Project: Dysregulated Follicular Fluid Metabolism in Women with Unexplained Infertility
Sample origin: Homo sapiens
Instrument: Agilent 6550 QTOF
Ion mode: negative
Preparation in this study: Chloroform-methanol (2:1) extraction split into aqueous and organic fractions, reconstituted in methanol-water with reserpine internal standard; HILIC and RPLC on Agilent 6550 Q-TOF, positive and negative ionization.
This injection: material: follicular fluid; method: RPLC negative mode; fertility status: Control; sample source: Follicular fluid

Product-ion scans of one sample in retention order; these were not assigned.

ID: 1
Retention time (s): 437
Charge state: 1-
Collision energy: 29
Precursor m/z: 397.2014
1) 254.9566[28]
2) 290.9843[43]
3) 300.9836[40]
4) 311.0146[40]
5) 314.9875[24]
6) 317.9549[35]
7) 318.9695[34]
8) 343.1005[28]
9) 357.9440[29]
10) 397.2002[1000]
END

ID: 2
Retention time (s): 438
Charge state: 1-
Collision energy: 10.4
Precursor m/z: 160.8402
1) 116.9157[165]
2) 140.9932[407]
3) 160.8391[1000]
END

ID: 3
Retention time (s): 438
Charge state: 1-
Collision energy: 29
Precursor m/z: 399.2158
1) 112.9736[32]
2) 116.9954[34]
3) 136.9915[28]
4) 266.9643[35]
5) 281.0159[28]
6) 314.9410[30]
7) 340.9495[34]
8) 340.9817[31]
9) 361.0000[32]
10) 399.2166[1000]
END

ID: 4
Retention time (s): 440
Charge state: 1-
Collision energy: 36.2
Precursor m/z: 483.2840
1) 115.0749[277]
2) 309.9400[171]
3) 318.9748[190]
4) 331.1920[191]
5) 331.2267[783]
6) 367.1165[197]
7) 367.1514[175]
8) 393.9732[174]
9) 399.2855[354]
10) 448.3049[1000]
END

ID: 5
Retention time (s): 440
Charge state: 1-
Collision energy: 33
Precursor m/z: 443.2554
1) 126.9994[397]
2) 313.2050[551]
3) 318.9734[507]
4) 328.9748[505]
5) 343.2605[334]
6) 364.9808[665]
7) 369.1723[348]
8) 385.2036[336]
9) 407.2414[369]
10) 407.2742[1000]
END

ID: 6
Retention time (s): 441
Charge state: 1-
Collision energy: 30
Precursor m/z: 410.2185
1) 220.9824[865]
2) 238.9907[665]
3) 254.9708[687]
4) 278.9864[657]
5) 302.9850[651]
6) 322.9901[739]
7) 326.9784[833]
8) 352.9766[1000]
9) 366.9792[654]
10) 390.9837[688]
END

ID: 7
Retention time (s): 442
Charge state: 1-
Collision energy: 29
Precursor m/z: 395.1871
1) 170.9858[21]
2) 172.8275[29]
3) 288.9872[24]
4) 291.9830[29]
5) 310.9767[28]
6) 326.9901[19]
7) 336.0049[31]
8) 337.2321[33]
9) 338.9811[24]
10) 395.1868[1000]
END

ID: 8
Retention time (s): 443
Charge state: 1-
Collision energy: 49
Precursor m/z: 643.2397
1) 131.9161[576]
2) 137.0153[407]
3) 202.9800[1000]
4) 211.0593[637]
5) 229.0724[422]
6) 275.1277[728]
7) 342.9715[476]
8) 359.9560[536]
9) 364.9941[389]
10) 570.3073[460]
END

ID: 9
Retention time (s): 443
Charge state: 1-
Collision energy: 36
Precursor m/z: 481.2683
1) 113.0234[182]
2) 115.0748[350]
3) 290.9853[86]
4) 331.1869[77]
5) 331.2201[333]
6) 367.1552[147]
7) 399.2462[100]
8) 399.2893[346]
9) 400.2915[200]
10) 448.3036[1000]
END

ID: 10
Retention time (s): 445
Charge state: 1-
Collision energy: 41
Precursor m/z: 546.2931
1) 224.0674[71]
2) 271.2243[1000]
3) 272.2291[199]
END

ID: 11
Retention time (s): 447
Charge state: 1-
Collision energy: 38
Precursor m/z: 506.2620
1) 152.9925[57]
2) 170.8804[138]
3) 266.9821[60]
4) 350.9751[53]
5) 386.2979[162]
6) 403.2888[50]
7) 404.3114[60]
8) 448.3004[1000]
9) 449.3077[370]
10) 506.2645[154]
END

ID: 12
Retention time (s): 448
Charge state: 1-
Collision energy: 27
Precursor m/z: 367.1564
1) 156.1791[20]
2) 231.1430[29]
3) 232.9625[22]
4) 288.9861[50]
5) 328.9625[33]
6) 332.1791[22]
7) 340.9821[22]
8) 348.9886[43]
9) 351.1252[18]
10) 367.1535[1000]
END

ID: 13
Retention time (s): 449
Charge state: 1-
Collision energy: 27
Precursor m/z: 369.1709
1) 156.9770[22]
2) 214.9904[11]
3) 254.9783[12]
4) 268.9826[9]
5) 303.9376[8]
6) 324.9337[21]
7) 328.9857[13]
8) 333.0650[11]
9) 352.9488[16]
10) 369.1718[1000]
END

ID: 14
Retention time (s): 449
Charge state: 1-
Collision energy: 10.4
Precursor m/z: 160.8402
1) 108.9828[145]
2) 108.9990[25]
3) 118.0267[264]
4) 143.8649[290]
5) 160.8427[1000]
END

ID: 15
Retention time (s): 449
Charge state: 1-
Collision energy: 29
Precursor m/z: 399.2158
1) 102.9935[27]
2) 153.1135[30]
3) 224.9908[23]
4) 255.0048[24]
5) 312.0091[25]
6) 320.9929[23]
7) 340.9688[29]
8) 344.0894[25]
9) 378.9821[48]
10) 399.2170[1000]
END

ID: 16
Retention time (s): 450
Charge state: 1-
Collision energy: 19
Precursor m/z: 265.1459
1) 116.9911[53]
2) 146.8671[68]
3) 156.9899[68]
4) 203.9670[49]
5) 211.0188[48]
6) 214.9848[60]
7) 216.9870[69]
8) 226.9893[108]
9) 246.9940[59]
10) 265.1431[1000]
END

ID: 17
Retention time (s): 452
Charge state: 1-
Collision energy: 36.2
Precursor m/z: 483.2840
1) 115.0768[271]
2) 177.1249[114]
3) 316.9677[114]
4) 331.2258[138]
5) 332.1920[168]
6) 346.9745[132]
7) 364.9733[202]
8) 399.2736[169]
9) 400.2901[200]
10) 448.3054[1000]
END

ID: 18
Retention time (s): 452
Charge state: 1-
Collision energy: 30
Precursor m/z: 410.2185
1) 271.0028[612]
2) 280.9807[465]
3) 304.9786[557]
4) 330.2054[460]
5) 352.9865[723]
6) 355.2378[542]
7) 370.9780[506]
8) 374.2442[1000]
9) 390.9679[431]
10) 395.2578[666]
END

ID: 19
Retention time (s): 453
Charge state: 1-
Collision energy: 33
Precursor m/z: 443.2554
1) 126.0264[724]
2) 144.0398[413]
3) 276.9847[406]
4) 318.9798[549]
5) 366.9866[359]
6) 369.2318[446]
7) 381.2796[1000]
8) 382.2783[340]
9) 401.2503[339]
10) 407.2692[540]
END

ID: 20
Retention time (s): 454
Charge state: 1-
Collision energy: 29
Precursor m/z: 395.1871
1) 105.0706[31]
2) 111.0059[48]
3) 137.0163[38]
4) 175.2206[38]
5) 229.1940[41]
6) 252.9478[39]
7) 324.2009[33]
8) 328.9820[76]
9) 334.9901[41]
10) 395.1844[1000]
END

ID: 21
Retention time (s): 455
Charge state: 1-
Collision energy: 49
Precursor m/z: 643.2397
1) 134.9887[536]
2) 204.9777[722]
3) 296.9410[657]
4) 306.9668[643]
5) 331.1414[528]
6) 335.0376[809]
7) 349.1380[593]
8) 383.0279[651]
9) 398.9654[1000]
10) 489.9910[574]
END

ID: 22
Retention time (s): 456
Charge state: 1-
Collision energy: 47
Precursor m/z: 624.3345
1) 113.0225[987]
2) 114.9990[113]
3) 175.0217[238]
4) 368.9714[116]
5) 382.9782[152]
6) 404.3179[186]
7) 448.2477[182]
8) 448.3048[1000]
9) 449.3113[323]
10) 624.3331[204]
END

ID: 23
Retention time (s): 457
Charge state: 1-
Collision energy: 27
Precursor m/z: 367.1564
1) 136.9542[30]
2) 156.9895[20]
3) 161.0731[38]
4) 264.9996[35]
5) 266.9850[20]
6) 326.9578[25]
7) 327.9849[20]
8) 328.9820[27]
9) 348.9833[44]
10) 367.1552[1000]
END

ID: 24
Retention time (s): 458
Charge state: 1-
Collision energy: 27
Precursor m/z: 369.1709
1) 115.9687[21]
2) 162.0601[14]
3) 166.8538[20]
4) 243.0028[19]
5) 256.9615[14]
6) 302.9846[25]
7) 323.0033[20]
8) 350.9818[13]
9) 352.9611[19]
10) 369.1698[1000]
END

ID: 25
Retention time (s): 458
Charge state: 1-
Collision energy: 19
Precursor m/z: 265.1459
1) 112.8842[42]
2) 128.9848[23]
3) 142.9806[29]
4) 178.9788[71]
5) 194.0842[68]
6) 200.9942[28]
7) 216.9623[50]
8) 230.8697[25]
9) 244.9852[23]
10) 265.1447[1000]
END

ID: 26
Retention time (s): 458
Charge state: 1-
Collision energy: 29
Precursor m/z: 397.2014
1) 158.9764[35]
2) 229.9801[39]
3) 265.1476[37]
4) 266.9833[32]
5) 278.9872[41]
6) 291.9891[33]
7) 340.9828[70]
8) 361.0136[33]
9) 378.9626[53]
10) 397.2005[1000]
END

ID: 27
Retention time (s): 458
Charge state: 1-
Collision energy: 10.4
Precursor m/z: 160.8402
1) 114.9881[22]
2) 118.0021[57]
3) 118.9876[17]
4) 160.8394[1000]
END

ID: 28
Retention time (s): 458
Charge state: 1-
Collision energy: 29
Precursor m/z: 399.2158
1) 244.9974[27]
2) 266.9836[34]
3) 292.0125[34]
4) 294.9777[31]
5) 332.0013[28]
6) 340.9817[75]
7) 342.9780[29]
8) 360.9940[34]
9) 380.9785[28]
10) 399.2159[1000]
END

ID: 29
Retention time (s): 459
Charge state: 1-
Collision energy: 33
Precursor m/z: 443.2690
1) 115.0372[515]
2) 126.0285[588]
3) 144.0384[486]
4) 364.9806[321]
5) 369.2257[349]
6) 381.2765[1000]
7) 382.2792[284]
8) 402.9775[368]
9) 407.2731[292]
10) 425.2675[427]
END

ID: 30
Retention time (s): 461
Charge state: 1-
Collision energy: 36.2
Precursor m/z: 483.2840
1) 112.9874[214]
2) 240.9662[248]
3) 282.9799[160]
4) 288.9909[145]
5) 290.9807[167]
6) 294.9958[158]
7) 330.1961[140]
8) 386.2731[228]
9) 399.2855[418]
10) 448.3019[1000]
END

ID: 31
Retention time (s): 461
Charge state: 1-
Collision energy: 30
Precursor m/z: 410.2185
1) 228.9881[535]
2) 304.9875[995]
3) 330.2041[494]
4) 331.1989[686]
5) 340.9893[521]
6) 352.9789[1000]
7) 372.9881[677]
8) 374.2318[576]
9) 390.9719[607]
10) 395.2491[696]
END

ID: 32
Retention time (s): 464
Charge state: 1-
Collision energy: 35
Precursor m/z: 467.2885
1) 278.9860[1000]
2) 298.9872[478]
3) 302.9823[505]
4) 307.0034[501]
5) 316.9748[493]
6) 340.9762[680]
7) 360.9855[617]
8) 366.9815[844]
9) 431.2861[526]
10) 431.3104[512]
END

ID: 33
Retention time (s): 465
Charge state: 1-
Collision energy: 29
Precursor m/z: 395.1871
1) 165.0799[52]
2) 270.9712[32]
3) 278.2552[35]
4) 294.0394[31]
5) 306.9375[44]
6) 323.2264[50]
7) 333.2780[38]
8) 344.9731[61]
9) 351.1578[33]
10) 395.1844[1000]
END

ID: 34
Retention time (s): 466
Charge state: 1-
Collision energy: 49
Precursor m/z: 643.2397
1) 194.9814[666]
2) 215.1357[660]
3) 228.9889[940]
4) 265.0298[737]
5) 291.9597[942]
6) 300.9881[807]
7) 340.9862[795]
8) 376.9861[669]
9) 392.9794[790]
10) 395.1605[1000]
END

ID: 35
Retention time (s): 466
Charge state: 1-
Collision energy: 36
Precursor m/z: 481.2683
1) 115.0747[613]
2) 126.0254[226]
3) 329.2056[388]
4) 367.1515[213]
5) 397.2615[242]
6) 399.2650[238]
7) 399.2890[346]
8) 400.2816[211]
9) 443.2797[273]
10) 448.3015[1000]
END

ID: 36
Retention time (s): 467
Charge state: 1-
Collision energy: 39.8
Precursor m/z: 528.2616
1) 251.1962[68]
2) 255.2297[66]
3) 290.9798[61]
4) 342.9802[59]
5) 364.9716[61]
6) 386.3014[68]
7) 406.9701[59]
8) 448.3051[1000]
9) 449.3090[239]
10) 528.2628[88]
END

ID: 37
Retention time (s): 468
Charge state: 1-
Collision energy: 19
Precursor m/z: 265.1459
1) 116.0032[9]
2) 138.9787[12]
3) 184.9957[5]
4) 206.9515[5]
5) 216.0304[10]
6) 216.9839[15]
7) 219.0038[6]
8) 224.9855[18]
9) 226.9900[19]
10) 265.1450[1000]
END

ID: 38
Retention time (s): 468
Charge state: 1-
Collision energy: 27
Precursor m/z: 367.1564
1) 106.9167[23]
2) 214.9581[37]
3) 228.9621[29]
4) 237.1856[38]
5) 238.9797[23]
6) 241.0512[26]
7) 328.9442[28]
8) 347.9300[35]
9) 352.1377[25]
10) 367.1553[1000]
END

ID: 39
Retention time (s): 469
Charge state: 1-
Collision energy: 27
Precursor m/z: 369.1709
1) 130.9761[27]
2) 165.0973[20]
3) 169.0127[16]
4) 298.0649[20]
5) 303.9455[21]
6) 313.1424[18]
7) 330.9861[28]
8) 352.9854[27]
9) 365.9526[17]
10) 369.1693[1000]
END

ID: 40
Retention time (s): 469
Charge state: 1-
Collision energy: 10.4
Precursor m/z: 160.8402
1) 118.0178[168]
2) 160.8394[1000]
END

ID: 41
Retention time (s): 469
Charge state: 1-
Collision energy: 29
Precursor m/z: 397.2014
1) 109.0596[26]
2) 114.0232[22]
3) 234.9999[21]
4) 246.9977[36]
5) 300.9889[26]
6) 328.9786[22]
7) 338.9978[21]
8) 340.9749[32]
9) 353.2442[20]
10) 397.2007[1000]
END

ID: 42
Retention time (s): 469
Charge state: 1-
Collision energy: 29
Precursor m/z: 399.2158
1) 140.9941[32]
2) 183.0968[36]
3) 200.1635[38]
4) 264.9830[33]
5) 284.9750[34]
6) 313.9559[32]
7) 340.9632[44]
8) 340.9838[31]
9) 352.9857[37]
10) 399.2160[1000]
END

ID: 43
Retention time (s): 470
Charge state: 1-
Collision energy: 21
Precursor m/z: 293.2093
1) 116.9865[837]
2) 116.9983[732]
3) 177.1576[758]
4) 193.1543[1000]
5) 195.1388[689]
6) 206.9590[597]
7) 230.0750[578]
8) 234.9853[603]
9) 256.9791[638]
10) 257.0067[607]
END

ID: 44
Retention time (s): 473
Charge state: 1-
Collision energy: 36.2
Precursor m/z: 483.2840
1) 112.9998[487]
2) 115.0749[1000]
3) 186.9953[479]
4) 314.9783[503]
5) 354.9601[477]
6) 367.1552[548]
7) 399.2572[613]
8) 448.2623[465]
9) 448.3084[789]
10) 449.2386[441]
END

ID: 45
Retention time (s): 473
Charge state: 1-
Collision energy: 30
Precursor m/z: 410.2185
1) 160.8385[537]
2) 162.8410[488]
3) 228.9843[489]
4) 254.9776[543]
5) 352.9849[1000]
6) 372.9605[555]
7) 374.2466[484]
8) 383.2607[547]
9) 390.9789[710]
10) 392.9797[504]
END

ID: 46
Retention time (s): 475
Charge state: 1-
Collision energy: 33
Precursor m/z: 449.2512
1) 113.0236[95]
2) 224.0670[61]
3) 227.1990[1000]
4) 449.2513[114]
END

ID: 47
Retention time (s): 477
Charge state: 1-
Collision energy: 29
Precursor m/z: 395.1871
1) 273.0005[47]
2) 275.9831[69]
3) 297.1832[51]
4) 309.9645[47]
5) 312.2246[57]
6) 318.9797[66]
7) 328.9830[84]
8) 356.9730[91]
9) 376.9786[53]
10) 395.1858[1000]
END

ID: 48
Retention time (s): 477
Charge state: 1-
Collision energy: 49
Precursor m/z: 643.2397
1) 211.0590[1000]
2) 227.0322[613]
3) 251.0143[737]
4) 267.1464[553]
5) 301.9562[662]
6) 308.9911[574]
7) 324.9922[745]
8) 415.9612[832]
9) 436.9830[552]
10) 506.9468[608]
END

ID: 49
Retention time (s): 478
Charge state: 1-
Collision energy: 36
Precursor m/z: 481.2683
1) 113.0221[821]
2) 115.0759[1000]
3) 328.9799[698]
4) 329.2071[551]
5) 331.2275[559]
6) 381.2793[882]
7) 397.2751[573]
8) 443.2769[864]
9) 445.2886[609]
10) 449.2492[665]
END

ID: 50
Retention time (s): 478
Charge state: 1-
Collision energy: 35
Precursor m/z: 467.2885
1) 180.9875[376]
2) 225.2197[393]
3) 266.9587[369]
4) 290.9840[413]
5) 314.9793[392]
6) 331.2226[1000]
7) 342.9738[477]
8) 366.9799[451]
9) 390.9785[516]
10) 431.3134[635]
END

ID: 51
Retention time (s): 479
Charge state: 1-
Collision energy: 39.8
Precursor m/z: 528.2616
1) 168.0426[65]
2) 224.0661[64]
3) 253.2149[1000]
4) 254.2176[235]
5) 265.1455[129]
6) 386.3105[68]
7) 448.3019[829]
8) 449.3076[325]
9) 450.2760[63]
10) 528.2628[79]
END

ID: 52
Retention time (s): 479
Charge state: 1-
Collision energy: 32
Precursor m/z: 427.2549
1) 331.2237[539]
2) 332.2288[100]
3) 340.9769[194]
4) 358.9734[105]
5) 367.1549[321]
6) 368.1613[122]
7) 369.1702[1000]
8) 370.1758[320]
9) 383.2583[103]
10) 390.9861[122]
END

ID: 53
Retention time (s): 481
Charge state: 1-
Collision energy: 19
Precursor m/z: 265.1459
1) 112.9799[37]
2) 118.0023[26]
3) 219.9995[11]
4) 246.9912[11]
5) 248.9944[7]
6) 265.1441[1000]
END

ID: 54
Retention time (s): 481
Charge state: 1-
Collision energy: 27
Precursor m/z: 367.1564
1) 135.0708[33]
2) 141.9171[48]
3) 216.9828[29]
4) 232.9996[47]
5) 241.0186[33]
6) 302.9774[43]
7) 307.0016[30]
8) 308.9293[27]
9) 318.9604[31]
10) 367.1548[1000]
END

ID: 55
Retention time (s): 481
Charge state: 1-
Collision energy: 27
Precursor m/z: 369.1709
1) 109.0621[22]
2) 110.9798[17]
3) 197.0213[19]
4) 225.1848[32]
5) 241.0077[22]
6) 259.0804[20]
7) 272.9999[16]
8) 330.9701[21]
9) 348.9826[18]
10) 369.1693[1000]
END

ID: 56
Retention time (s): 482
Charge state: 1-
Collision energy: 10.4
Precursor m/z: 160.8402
1) 118.8889[78]
2) 119.0066[55]
3) 129.8698[35]
4) 160.8401[1000]
END

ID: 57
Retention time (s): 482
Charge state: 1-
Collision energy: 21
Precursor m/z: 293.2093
1) 166.9908[348]
2) 183.0038[687]
3) 183.1232[1000]
4) 193.1496[677]
5) 220.9718[868]
6) 228.9864[362]
7) 255.9968[342]
8) 257.0059[587]
9) 266.9937[471]
10) 276.9493[383]
END

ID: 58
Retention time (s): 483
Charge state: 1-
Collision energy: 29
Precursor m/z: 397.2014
1) 100.9502[44]
2) 130.0860[39]
3) 150.0964[39]
4) 312.9895[49]
5) 338.9117[39]
6) 338.9806[57]
7) 358.9843[39]
8) 378.9641[95]
9) 380.9698[43]
10) 397.1990[1000]
END

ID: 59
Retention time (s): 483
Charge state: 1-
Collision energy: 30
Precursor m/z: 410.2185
1) 218.9531[491]
2) 218.9837[736]
3) 270.9398[633]
4) 306.9833[603]
5) 331.1964[636]
6) 339.2103[704]
7) 350.9889[856]
8) 352.9798[1000]
9) 374.2402[482]
10) 390.9642[582]
END

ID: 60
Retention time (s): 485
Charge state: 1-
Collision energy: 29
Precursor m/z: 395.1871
1) 149.0894[75]
2) 152.9974[80]
3) 184.2278[115]
4) 210.9985[71]
5) 254.9485[78]
6) 287.9980[70]
7) 326.2221[71]
8) 356.9836[71]
9) 378.9763[129]
10) 395.1862[1000]
END

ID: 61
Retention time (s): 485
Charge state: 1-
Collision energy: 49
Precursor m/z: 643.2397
1) 138.0285[624]
2) 208.9902[597]
3) 232.9996[592]
4) 234.0006[590]
5) 265.1523[578]
6) 272.0074[579]
7) 297.9897[633]
8) 338.9350[584]
9) 403.9463[1000]
10) 433.0115[726]
END

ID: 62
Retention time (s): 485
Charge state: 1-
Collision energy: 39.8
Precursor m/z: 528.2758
1) 224.0661[63]
2) 253.2148[1000]
3) 254.2188[263]
4) 448.3026[98]
END

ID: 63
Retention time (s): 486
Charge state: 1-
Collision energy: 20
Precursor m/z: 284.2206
1) 184.0191[399]
2) 192.9907[391]
3) 218.9859[403]
4) 223.2000[1000]
5) 241.2192[472]
6) 244.0555[401]
7) 257.0008[558]
8) 264.9950[451]
9) 266.9928[405]
10) 284.2175[801]
END

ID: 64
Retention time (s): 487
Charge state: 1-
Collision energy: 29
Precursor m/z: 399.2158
1) 113.0234[38]
2) 210.9431[38]
3) 231.0060[42]
4) 290.9827[41]
5) 338.9573[45]
6) 340.9873[46]
7) 354.9854[50]
8) 378.9745[44]
9) 382.9857[56]
10) 399.2175[1000]
END

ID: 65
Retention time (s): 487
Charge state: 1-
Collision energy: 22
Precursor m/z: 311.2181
1) 149.0936[587]
2) 188.9958[157]
3) 249.2197[1000]
4) 250.2230[100]
5) 267.2315[242]
6) 291.9895[106]
7) 293.1857[185]
8) 293.2094[652]
9) 294.2122[197]
10) 295.2198[208]
END

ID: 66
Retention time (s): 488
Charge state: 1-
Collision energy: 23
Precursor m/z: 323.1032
1) 149.0952[85]
2) 174.9808[42]
3) 265.0995[59]
4) 265.1440[1000]
5) 266.1479[241]
6) 267.1470[98]
7) 284.9941[57]
8) 302.9871[44]
END

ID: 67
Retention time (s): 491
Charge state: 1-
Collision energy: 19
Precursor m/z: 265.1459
1) 117.8585[34]
2) 139.1510[25]
3) 164.0158[10]
4) 180.9888[18]
5) 219.0040[18]
6) 244.9756[18]
7) 265.1444[1000]
END

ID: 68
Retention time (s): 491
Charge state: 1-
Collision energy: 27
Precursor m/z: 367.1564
1) 115.0184[56]
2) 171.8721[47]
3) 191.0400[52]
4) 215.1044[76]
5) 260.9406[45]
6) 298.9799[51]
7) 305.2200[68]
8) 307.2486[44]
9) 328.9956[43]
10) 367.1557[1000]
END

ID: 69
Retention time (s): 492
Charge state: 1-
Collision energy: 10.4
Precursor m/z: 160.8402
1) 114.9769[98]
2) 116.8973[150]
3) 160.8413[1000]
END

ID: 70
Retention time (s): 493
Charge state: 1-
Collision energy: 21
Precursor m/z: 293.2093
1) 169.9987[245]
2) 177.1628[397]
3) 183.0093[1000]
4) 183.1410[281]
5) 184.0179[356]
6) 193.1542[492]
7) 197.0256[295]
8) 226.0634[461]
9) 244.9804[245]
10) 259.1940[265]
END

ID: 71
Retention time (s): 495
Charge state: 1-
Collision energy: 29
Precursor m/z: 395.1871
1) 166.0611[80]
2) 188.9571[61]
3) 199.0686[78]
4) 209.0056[68]
5) 252.9908[66]
6) 266.9954[66]
7) 325.1918[84]
8) 325.2165[196]
9) 341.2471[72]
10) 395.1823[1000]
END

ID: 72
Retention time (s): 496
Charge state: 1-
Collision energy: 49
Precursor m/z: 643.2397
1) 167.7988[822]
2) 226.9761[807]
3) 232.9841[722]
4) 238.9852[717]
5) 315.9781[791]
6) 350.9637[1000]
7) 379.0099[715]
8) 380.9773[849]
9) 387.9839[784]
10) 440.9937[796]
END

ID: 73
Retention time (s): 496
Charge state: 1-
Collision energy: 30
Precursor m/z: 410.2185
1) 142.9765[447]
2) 160.8382[461]
3) 162.8379[1000]
4) 210.9966[702]
5) 218.9680[735]
6) 254.9844[517]
7) 303.0060[497]
8) 358.9875[533]
9) 390.9731[834]
10) 390.9951[586]
END

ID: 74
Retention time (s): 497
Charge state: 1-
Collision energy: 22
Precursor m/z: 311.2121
1) 149.0957[1000]
2) 183.0087[108]
3) 197.0023[87]
4) 197.0234[171]
5) 249.2177[312]
6) 250.2165[125]
7) 251.2340[175]
8) 272.9819[94]
9) 293.2082[486]
10) 294.2172[85]
END

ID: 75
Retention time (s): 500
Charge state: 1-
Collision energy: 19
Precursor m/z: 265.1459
1) 109.9698[19]
2) 152.8151[13]
3) 202.9785[28]
4) 218.9895[14]
5) 223.0415[12]
6) 226.9850[9]
7) 240.9882[34]
8) 244.9814[9]
9) 246.9963[9]
10) 265.1460[1000]
END

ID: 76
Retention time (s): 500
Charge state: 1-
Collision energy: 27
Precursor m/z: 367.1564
1) 160.0580[37]
2) 212.0582[30]
3) 240.9563[33]
4) 246.9689[22]
5) 266.9702[31]
6) 288.9827[40]
7) 310.1791[22]
8) 316.9986[20]
9) 347.2343[23]
10) 367.1553[1000]
END

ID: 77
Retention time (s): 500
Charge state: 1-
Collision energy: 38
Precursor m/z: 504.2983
1) 168.0408[62]
2) 224.0659[132]
3) 227.1983[449]
4) 228.2010[70]
5) 279.2307[1000]
6) 280.2319[183]
END

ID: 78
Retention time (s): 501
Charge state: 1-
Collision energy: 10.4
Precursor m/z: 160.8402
1) 113.0177[131]
2) 116.9080[95]
3) 118.0135[122]
4) 118.0324[155]
5) 149.0553[136]
6) 160.8397[1000]
END

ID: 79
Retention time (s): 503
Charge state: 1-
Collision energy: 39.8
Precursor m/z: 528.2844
1) 168.0418[59]
2) 224.0667[98]
3) 253.2150[1000]
4) 254.2185[142]
5) 255.2290[264]
6) 256.2335[54]
END

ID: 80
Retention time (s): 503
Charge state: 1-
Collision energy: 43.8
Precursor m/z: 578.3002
1) 152.9952[82]
2) 168.0398[170]
3) 205.1940[76]
4) 224.0647[318]
5) 225.0728[53]
6) 242.0776[128]
7) 259.2383[168]
8) 303.1849[85]
9) 303.2286[1000]
10) 304.2335[305]
END

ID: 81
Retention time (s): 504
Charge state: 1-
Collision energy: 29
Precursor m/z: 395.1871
1) 129.0944[175]
2) 148.0504[75]
3) 211.0038[112]
4) 325.1908[140]
5) 325.2161[316]
6) 325.9894[72]
7) 327.2307[71]
8) 354.9843[142]
9) 378.9792[107]
10) 395.1867[1000]
END

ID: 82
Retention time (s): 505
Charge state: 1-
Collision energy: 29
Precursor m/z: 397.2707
1) 123.0667[82]
2) 228.9881[97]
3) 252.9827[84]
4) 290.9836[118]
5) 297.2179[87]
6) 325.2118[341]
7) 326.2211[169]
8) 343.2267[101]
9) 378.9778[231]
10) 397.2695[1000]
END

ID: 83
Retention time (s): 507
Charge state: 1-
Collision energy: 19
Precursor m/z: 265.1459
1) 120.9709[16]
2) 165.0212[19]
3) 174.1046[54]
4) 179.9909[35]
5) 180.9685[18]
6) 216.9442[42]
7) 216.9841[60]
8) 223.2028[54]
9) 244.9702[40]
10) 265.1428[1000]
END

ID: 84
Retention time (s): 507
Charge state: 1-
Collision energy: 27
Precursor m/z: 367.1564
1) 137.0835[46]
2) 154.9929[58]
3) 164.1814[39]
4) 166.9144[36]
5) 218.9883[43]
6) 242.9525[52]
7) 264.9625[46]
8) 330.9698[30]
9) 346.9759[38]
10) 367.1544[1000]
END

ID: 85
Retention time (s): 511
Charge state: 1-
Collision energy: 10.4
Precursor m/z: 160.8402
1) 116.9266[317]
2) 118.0139[445]
3) 122.9226[263]
4) 125.8680[438]
5) 160.8404[1000]
END

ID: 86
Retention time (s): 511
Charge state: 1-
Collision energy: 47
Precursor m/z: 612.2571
1) 152.9945[442]
2) 220.9928[334]
3) 224.0675[297]
4) 279.2310[1000]
5) 326.9891[319]
6) 338.9868[290]
7) 341.0012[376]
8) 357.1734[304]
9) 364.9755[372]
10) 370.9868[446]
END

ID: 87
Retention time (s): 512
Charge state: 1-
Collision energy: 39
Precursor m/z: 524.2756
1) 140.0072[102]
2) 152.9931[97]
3) 168.0415[71]
4) 196.0351[74]
5) 224.0670[245]
6) 241.2122[125]
7) 242.0777[61]
8) 251.1988[61]
9) 253.2150[1000]
10) 303.2278[260]
END

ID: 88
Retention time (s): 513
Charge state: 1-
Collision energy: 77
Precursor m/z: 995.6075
1) 140.0093[98]
2) 152.9952[57]
3) 196.0356[239]
4) 227.1976[97]
5) 255.2303[247]
6) 256.2319[56]
7) 279.2293[1000]
8) 280.2339[326]
9) 303.2291[123]
10) 304.2346[58]
END

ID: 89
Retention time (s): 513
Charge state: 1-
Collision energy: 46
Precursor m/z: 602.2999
1) 107.0799[206]
2) 152.9956[308]
3) 153.0095[163]
4) 168.0418[1000]
5) 224.0665[914]
6) 229.1911[176]
7) 242.0790[373]
8) 283.2388[299]
9) 317.0208[210]
10) 327.2294[369]
END

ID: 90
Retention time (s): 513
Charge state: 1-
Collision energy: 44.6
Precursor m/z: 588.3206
1) 152.9930[358]
2) 168.0410[220]
3) 204.9830[106]
4) 224.0656[405]
5) 225.0697[132]
6) 242.0782[98]
7) 255.2330[218]
8) 259.2404[111]
9) 303.2304[1000]
10) 304.2320[158]
END

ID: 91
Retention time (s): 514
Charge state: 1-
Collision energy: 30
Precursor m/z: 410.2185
1) 112.0612[508]
2) 123.0812[506]
3) 174.9948[654]
4) 204.9884[467]
5) 302.9862[1000]
6) 341.9864[496]
7) 375.2448[500]
8) 390.9670[619]
9) 390.9935[530]
10) 392.2809[587]
END

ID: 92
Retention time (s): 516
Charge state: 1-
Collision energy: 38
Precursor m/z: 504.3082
1) 152.9896[44]
2) 168.0367[46]
3) 224.0654[123]
4) 279.1834[40]
5) 279.2317[1000]
6) 280.2354[229]
END

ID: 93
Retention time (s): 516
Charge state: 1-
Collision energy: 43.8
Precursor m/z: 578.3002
1) 149.1283[59]
2) 152.9949[140]
3) 168.0411[249]
4) 205.1917[66]
5) 224.0294[55]
6) 224.0672[307]
7) 259.2365[119]
8) 303.2301[1000]
9) 304.2356[389]
10) 305.2394[55]
END

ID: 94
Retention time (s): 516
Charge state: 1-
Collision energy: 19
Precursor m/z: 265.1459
1) 115.8860[29]
2) 153.0091[58]
3) 153.1349[20]
4) 179.0415[6]
5) 202.9939[13]
6) 220.9819[39]
7) 232.0281[14]
8) 248.9913[16]
9) 265.1448[1000]
END

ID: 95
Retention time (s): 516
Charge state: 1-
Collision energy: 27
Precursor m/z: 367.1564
1) 102.9927[42]
2) 175.0177[41]
3) 198.9947[39]
4) 210.0186[39]
5) 236.1716[31]
6) 296.9876[41]
7) 328.9804[67]
8) 339.0813[30]
9) 346.9885[59]
10) 367.1557[1000]
END

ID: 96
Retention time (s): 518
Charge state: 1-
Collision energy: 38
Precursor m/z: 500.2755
1) 152.9914[45]
2) 168.0412[68]
3) 196.0361[61]
4) 224.0666[104]
5) 227.2015[77]
6) 279.2300[1000]
7) 303.2339[80]
END

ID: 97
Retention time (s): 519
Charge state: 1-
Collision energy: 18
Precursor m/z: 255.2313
1) 104.9956[59]
2) 105.9936[116]
3) 142.9933[129]
4) 178.0055[55]
5) 190.9879[69]
6) 192.9880[75]
7) 211.2066[53]
8) 219.8447[147]
9) 237.2174[56]
10) 255.2283[1000]
END

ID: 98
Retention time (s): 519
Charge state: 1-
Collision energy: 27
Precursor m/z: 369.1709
1) 116.9949[52]
2) 146.0414[18]
3) 211.0187[23]
4) 226.9903[20]
5) 228.9887[46]
6) 244.1915[19]
7) 311.2594[22]
8) 328.9569[25]
9) 355.1439[22]
10) 369.1703[1000]
END

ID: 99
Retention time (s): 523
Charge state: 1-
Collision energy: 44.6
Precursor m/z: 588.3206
1) 152.9958[249]
2) 168.0340[152]
3) 170.9876[102]
4) 224.0662[375]
5) 242.0793[147]
6) 259.2391[113]
7) 303.1925[130]
8) 303.2299[1000]
9) 304.2332[221]
10) 374.9673[114]
END

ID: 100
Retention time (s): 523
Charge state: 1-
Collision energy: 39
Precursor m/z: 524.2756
1) 140.0118[303]
2) 168.0421[338]
3) 196.0333[310]
4) 214.0474[176]
5) 224.0680[544]
6) 241.2114[317]
7) 253.2121[1000]
8) 255.2312[256]
9) 259.2413[170]
10) 303.2289[893]
END
